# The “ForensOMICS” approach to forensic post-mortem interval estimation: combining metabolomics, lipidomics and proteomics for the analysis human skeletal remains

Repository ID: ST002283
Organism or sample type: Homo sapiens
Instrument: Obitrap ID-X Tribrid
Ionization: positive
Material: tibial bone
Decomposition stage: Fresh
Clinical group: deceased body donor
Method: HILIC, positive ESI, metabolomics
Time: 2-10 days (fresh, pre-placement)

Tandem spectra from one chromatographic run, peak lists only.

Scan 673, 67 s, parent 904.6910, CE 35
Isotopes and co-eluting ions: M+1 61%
strong (>30%): 93.9214 104.0677 119.8741 122.1379 127.0324 133.0856 138.8682 148.0106 178.0652 529.6456 779.4824 844.2099

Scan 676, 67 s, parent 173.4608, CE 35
strong (>30%): 173.4615
medium (5-30%): 54.4516 86.1391 98.9157 147.5148 154.8237 156.0642 157.7971 163.5376
weak (<5%): 54.3940

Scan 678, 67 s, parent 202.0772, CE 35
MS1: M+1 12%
strong (>30%): 202.0769
weak (<5%): 130.1584 139.8786 182.9897

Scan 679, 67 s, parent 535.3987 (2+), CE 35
strong (>30%): 173.4582
medium (5-30%): 104.2919 105.3914 106.0121 109.5564 116.5469 117.0903 124.8628 127.3537 133.0853 143.4288 143.5808 173.4677 177.1112 180.0818 181.7985 183.5901 239.4071 246.2234 471.7959 527.8864 622.7172 636.2417 962.3044 976.9902

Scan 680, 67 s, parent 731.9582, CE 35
strong (>30%): 89.0599 133.0864 177.1125 501.3212
medium (5-30%): 87.0443 106.9870 161.8693 203.7960 221.1388 272.2484 299.1341 309.1924 329.4043 348.8186 624.0349

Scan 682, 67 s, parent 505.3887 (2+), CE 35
strong (>30%): 133.0853 173.4594
medium (5-30%): 108.8395 112.3589 124.6111 134.0889 134.3404 136.0716 149.5811 149.7997 157.8441 162.9869 173.4684 175.4041 177.1114 187.6869 199.1242 220.1178 220.9337 221.1380 296.0250 341.3388 346.5806 362.2220 962.3144

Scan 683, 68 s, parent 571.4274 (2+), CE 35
strong (>30%): 133.0854 173.4599
medium (5-30%): 107.0766 110.0965 114.7135 133.0199 133.9220 148.5415 151.2667 177.1114 180.7704 189.6151 221.1381 221.6396 326.7700 341.3409 428.2610 428.7622 477.7840 516.2148 563.4133 636.3867 700.3127 785.4888 1031.9421

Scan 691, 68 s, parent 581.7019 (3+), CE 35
strong (>30%): 173.4557 173.4651 281.2939 282.2782 537.5345
medium (5-30%): 152.4029 159.2048 172.1804 177.1109 185.9517 201.2964 211.8327 221.1379 392.9667 1502.6062

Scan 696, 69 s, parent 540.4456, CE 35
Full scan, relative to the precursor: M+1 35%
strong (>30%): 89.0593 105.8619 110.1505 133.0855 193.9321 301.7567 327.2011 389.3293

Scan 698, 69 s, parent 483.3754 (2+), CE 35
strong (>30%): 133.0854 147.3401 147.3512 147.3608 147.3804 166.7140 173.4559 173.4632 175.7440 177.1110 185.7657 194.3709 198.0810 210.7752 242.4510 244.1958 246.8052 249.8979 270.7890 283.1743 306.9124 319.6890 370.2339 390.0302 522.1539 648.6854 668.5468 741.7921

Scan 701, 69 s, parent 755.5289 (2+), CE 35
strong (>30%): 173.4613
medium (5-30%): 131.2359 133.0854 134.5148 135.7237 164.9102 165.0469 177.1112 181.4901 196.3833 197.6685 228.6600 246.3648 285.3377 651.4227 781.5569

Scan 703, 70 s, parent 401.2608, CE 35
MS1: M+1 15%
strong (>30%): 68.0073 89.0592 102.0670 108.8611 133.0854 141.8793 177.1112 259.0669 263.0442 320.2514 381.8543

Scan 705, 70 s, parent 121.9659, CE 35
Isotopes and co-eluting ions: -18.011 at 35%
strong (>30%): 57.9637 96.1242

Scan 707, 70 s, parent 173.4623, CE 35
strong (>30%): 173.4584
medium (5-30%): 57.1018 57.4971 59.3242 68.7030 74.1962 80.5947 87.3670 92.6904 94.7376 98.9944 108.8366

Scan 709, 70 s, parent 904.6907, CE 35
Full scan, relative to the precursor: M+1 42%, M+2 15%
strong (>30%): 128.9341 133.0099 133.0854 160.1434 179.1043 200.7659 312.1261 359.8831 443.3595 495.9137 530.2871 784.0884

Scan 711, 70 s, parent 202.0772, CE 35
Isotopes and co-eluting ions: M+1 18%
strong (>30%): 173.4624 202.0770
weak (<5%): 60.3739 60.8228 80.4228 86.3199 127.3563 134.0840 161.5290 182.4492

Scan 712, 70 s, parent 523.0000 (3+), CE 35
strong (>30%): 133.0854 173.4581 177.1112
medium (5-30%): 131.6931 132.5344 135.4502 138.9118 156.5755 161.9198 173.4673 174.1667 188.4252 193.2352 195.1793 199.8360 208.7647 209.1693 221.1379 238.4468 246.7600 301.3959 372.8980 508.6273 1162.8677 1166.0759

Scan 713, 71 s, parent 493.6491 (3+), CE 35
strong (>30%): 133.0854 173.4628
medium (5-30%): 126.1118 133.6531 135.5687 136.6428 156.3187 158.8614 168.6901 177.1115 191.2927 221.1378 287.4481 363.5952 402.6559 404.3757 435.6144 532.9256 581.7654 825.8617 1474.5862

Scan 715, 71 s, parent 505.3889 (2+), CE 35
strong (>30%): 115.2776 115.5109 121.9607 128.5227 133.0855 133.8111 138.7750 147.3358 147.3462 147.3551 147.3651 147.3740 150.7296 166.6495 173.4628 884.2816

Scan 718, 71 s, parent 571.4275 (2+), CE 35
strong (>30%): 133.0853 173.4594 177.1115
medium (5-30%): 115.6113 134.0889 136.0169 143.8882 169.7104 194.2542 221.1373 345.6786 356.1909 371.0105 404.2309 428.7635 431.3962 433.7375 459.1801 477.1364 563.9156 567.7630 662.0107 765.9898 862.3964 905.6968 1058.0220 1068.7091 1078.8601

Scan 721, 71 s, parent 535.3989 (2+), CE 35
strong (>30%): 133.0853 147.3459 147.3559 147.3657 173.4633 177.1114 318.7905 336.4820 339.7647 402.4464 471.7939 489.8057 693.7204
medium (5-30%): 110.2004 110.2486 112.6112 130.9218 132.2248 136.7823 147.3749 147.3855 181.8935 200.0476 225.3963 375.8849 397.0160 401.2280

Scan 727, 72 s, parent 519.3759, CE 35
strong (>30%): 89.0593 97.1349 311.9702 485.0693

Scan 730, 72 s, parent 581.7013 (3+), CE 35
strong (>30%): 173.4596 282.2781 537.5342
medium (5-30%): 143.0800 154.4340 161.0058 161.8724 167.9111 172.3320 177.1114 182.7209 184.1388 184.6533 185.5860 216.8429 221.1371 225.0541 237.5313 275.6322 278.2392 278.4808 299.3048 306.0501 336.9998 625.0922 929.3715 1180.1290

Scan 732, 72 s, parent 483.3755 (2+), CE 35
strong (>30%): 133.0852 144.4106 159.9445 173.4613 177.5913 221.1374 283.1743 284.1777 296.3955 430.3140 516.3564 518.9601 609.4429 614.4152 669.8596
medium (5-30%): 113.6864 115.9140 118.7724 126.0583 127.2262 131.0771 135.1573 136.2753 150.7230 151.4737 153.7875

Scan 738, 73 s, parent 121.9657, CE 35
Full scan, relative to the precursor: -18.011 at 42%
strong (>30%): 60.2222 91.6654 94.3400

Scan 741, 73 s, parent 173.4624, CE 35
strong (>30%): 57.8322 62.7689 63.9003 65.1690 75.2910 173.4664
medium (5-30%): 52.9059 62.5488 64.7723 139.9968 170.6937 171.3548

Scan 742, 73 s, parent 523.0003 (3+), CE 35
strong (>30%): 133.0854 173.4569 173.4677 177.1117
medium (5-30%): 136.2141 140.4929 142.0473 146.0934 147.5592 153.1408 166.1072 173.4477 221.1373 265.1643 281.1523 288.8216 290.0710 371.5100 391.4500 418.0890 462.9004 525.9580 833.0967 969.0723

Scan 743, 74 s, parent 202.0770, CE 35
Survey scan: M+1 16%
strong (>30%): 202.0769
weak (<5%): 70.9204 86.8742 102.0907 141.9854

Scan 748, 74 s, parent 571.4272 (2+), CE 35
strong (>30%): 133.0853 173.4576 177.1114
medium (5-30%): 114.7824 116.2597 117.0907 118.6538 124.6178 134.0887 138.6933 139.2535 163.1921 172.9971 221.1375 301.6969 320.9505 386.4198 515.3615 522.8869 563.9171 611.0134 817.6412

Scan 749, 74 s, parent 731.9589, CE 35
strong (>30%): 89.0599 133.0864
medium (5-30%): 87.0442 177.1127 180.0509 199.1253 224.0277 275.7867 298.9600 445.7625

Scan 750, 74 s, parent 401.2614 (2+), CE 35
strong (>30%): 173.4621
medium (5-30%): 89.0593 90.4500 91.5669 93.9918 94.0968 101.8712 112.5971 133.0856 133.3961 134.9176 151.2468 153.2896 164.7843 171.8509 174.9769 183.4207 209.1467 210.6387 242.1696 243.3187 338.5178 343.9607 366.2310 386.4178 497.4379 583.9855 696.0956

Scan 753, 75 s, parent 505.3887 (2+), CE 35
strong (>30%): 133.0853 173.4597 177.1113 362.2219
medium (5-30%): 107.3195 109.8829 117.0905 118.4092 124.2966 126.7802 131.5305 136.1253 162.0093 198.6556 221.1375 243.1513 254.6458 314.3198 353.2167 362.7232 459.2785 503.3014 565.8954 591.3577 608.3848 705.8633 790.5206 853.1890

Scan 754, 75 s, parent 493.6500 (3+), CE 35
strong (>30%): 133.0853 173.4607
medium (5-30%): 132.3504 141.6691 147.1270 163.3044 164.2573 173.4682 177.1113 185.0526 199.1248 205.7734 219.8524 221.1377 223.3316 234.0491 255.6879 367.0498 471.7946 590.0687 607.1578 627.0526 667.4996 783.4065 846.5449

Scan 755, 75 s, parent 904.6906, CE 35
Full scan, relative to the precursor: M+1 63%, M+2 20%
strong (>30%): 113.9653 115.0388 133.0851 134.0593 154.8517 182.2277 234.9914 334.4059 384.4029 525.3113 888.6685

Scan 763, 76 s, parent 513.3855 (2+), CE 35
strong (>30%): 124.7625 133.0854 144.4858 147.3505 147.3611 147.3704 147.3797 147.4065 150.4810 152.1797 173.0995 173.4614 177.1114 220.7485 235.3155 341.3999 344.2356 354.8526 367.8136 455.0833 473.1456 528.1768 985.8350
medium (5-30%): 105.0691 123.8027 123.9159 136.2849 147.3413

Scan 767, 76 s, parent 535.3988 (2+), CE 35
strong (>30%): 133.0852 173.4604
medium (5-30%): 104.8173 112.7012 113.5050 147.0214 152.8461 161.9285 177.1113 283.1490 297.7064 327.1664 330.6673 491.4277 612.9401 730.6428 841.2902 963.4628

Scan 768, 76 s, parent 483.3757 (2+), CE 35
strong (>30%): 173.4597
medium (5-30%): 99.4697 107.5356 110.0357 117.0907 133.0853 134.7640 177.1117 180.2018 209.4397 221.1380 223.8473 280.7751 283.1742 284.1780 320.8003 336.0123 525.5056 835.3862 846.5331 918.4080 945.3074
weak (<5%): 99.7058 103.9571 109.7524

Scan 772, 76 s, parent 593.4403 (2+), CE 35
strong (>30%): 133.0852 173.4552 173.4673
medium (5-30%): 112.2349 116.0456 116.9990 117.8699 118.2340 118.3938 120.0182 124.8982 132.5829 134.0886 149.2744 159.5612 173.4439 173.4781 273.5140 321.3495 391.9322 748.2016

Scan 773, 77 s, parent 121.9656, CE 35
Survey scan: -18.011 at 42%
strong (>30%): 63.0805 80.0491 93.0569 102.9869

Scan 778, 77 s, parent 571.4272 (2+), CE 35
strong (>30%): 133.0854 173.4594
medium (5-30%): 111.2504 117.0905 125.1658 129.2042 145.5328 149.5019 150.4325 155.7009 165.8724 177.1116 178.1143 180.2702 197.5656 199.1243 212.4590 221.1381 266.0128 277.5355 349.7228 536.0373 544.5370 671.4391

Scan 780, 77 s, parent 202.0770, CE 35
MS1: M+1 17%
strong (>30%): 202.0770
weak (<5%): 52.9485 80.0620 81.8930 104.0301 136.1047 137.1373 144.9248 181.8301

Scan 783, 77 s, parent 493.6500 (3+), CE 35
strong (>30%): 133.0853 173.4624
medium (5-30%): 130.1931 133.2878 133.2933 134.1652 134.6630 136.8005 144.8892 147.3825 177.1111 177.6284 192.6006 197.1589 221.1379 241.2257 309.1959 396.7734 460.1856 475.5622 503.2389 558.5685 568.2939 644.6942 665.9454 876.0318 1095.8762

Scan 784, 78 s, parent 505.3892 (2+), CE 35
strong (>30%): 133.0851 173.4636
medium (5-30%): 102.6081 104.1504 116.1509 117.9345 122.2448 122.3688 129.8803 133.6662 134.0888 137.4643 144.6410 147.0295 157.2373 168.2093 169.3309 226.1125 230.5043 240.0036 259.4623 340.9222 370.5711 444.2274 566.0763 929.8062

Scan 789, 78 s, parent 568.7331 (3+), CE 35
strong (>30%): 173.4630 263.5032 292.6367 469.2162 551.4498 716.0936 787.8687 1261.1400
medium (5-30%): 147.1597 157.0443 164.7773

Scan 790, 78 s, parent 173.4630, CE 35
strong (>30%): 79.9542 80.9931 102.9432 168.0769

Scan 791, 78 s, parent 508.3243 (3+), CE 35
strong (>30%): 133.0853 173.4552 173.4647 491.4301
medium (5-30%): 133.0903 147.4360 171.6817 177.1113 178.4472 199.1252 200.5440 221.1377 243.1513 276.5193 393.8896 538.3428 546.9652 569.3469 755.4570 1059.4006 1089.0856 1089.9777 1488.2858

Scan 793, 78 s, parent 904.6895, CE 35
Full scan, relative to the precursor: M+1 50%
strong (>30%): 97.8650 105.9137 106.0771 126.9094 133.0854 188.8100 252.0009 665.9055 888.6674
medium (5-30%): 95.0565

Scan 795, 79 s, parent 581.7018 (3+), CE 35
strong (>30%): 173.4560 173.4657 282.2781 537.5334
medium (5-30%): 149.3946 162.5418 177.1115 182.2390 186.0404 221.1377 234.2552 263.5082 284.8914 299.3053 446.5733 804.2425 1141.5443 1158.0082

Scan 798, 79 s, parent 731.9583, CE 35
strong (>30%): 89.0599 133.0864 177.1128 221.1395
medium (5-30%): 87.0439 89.0376 104.0870 199.1258 380.2928 438.0778 470.3201 630.8538 644.4586

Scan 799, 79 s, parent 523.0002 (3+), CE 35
strong (>30%): 133.0854 147.3410 147.3501 147.3596 147.3683 173.4608 177.1117 1249.2284
medium (5-30%): 136.5192 137.6833 143.2120 143.3755 145.7064 147.3764 152.7398 161.3098 182.9054 210.2120 221.1389 367.6021 507.4269 541.1415 554.1583

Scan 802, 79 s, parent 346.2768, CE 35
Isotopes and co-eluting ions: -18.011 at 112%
strong (>30%): 66.0873 75.0257 93.0363 117.0725 304.2295 309.7904
medium (5-30%): 101.1292
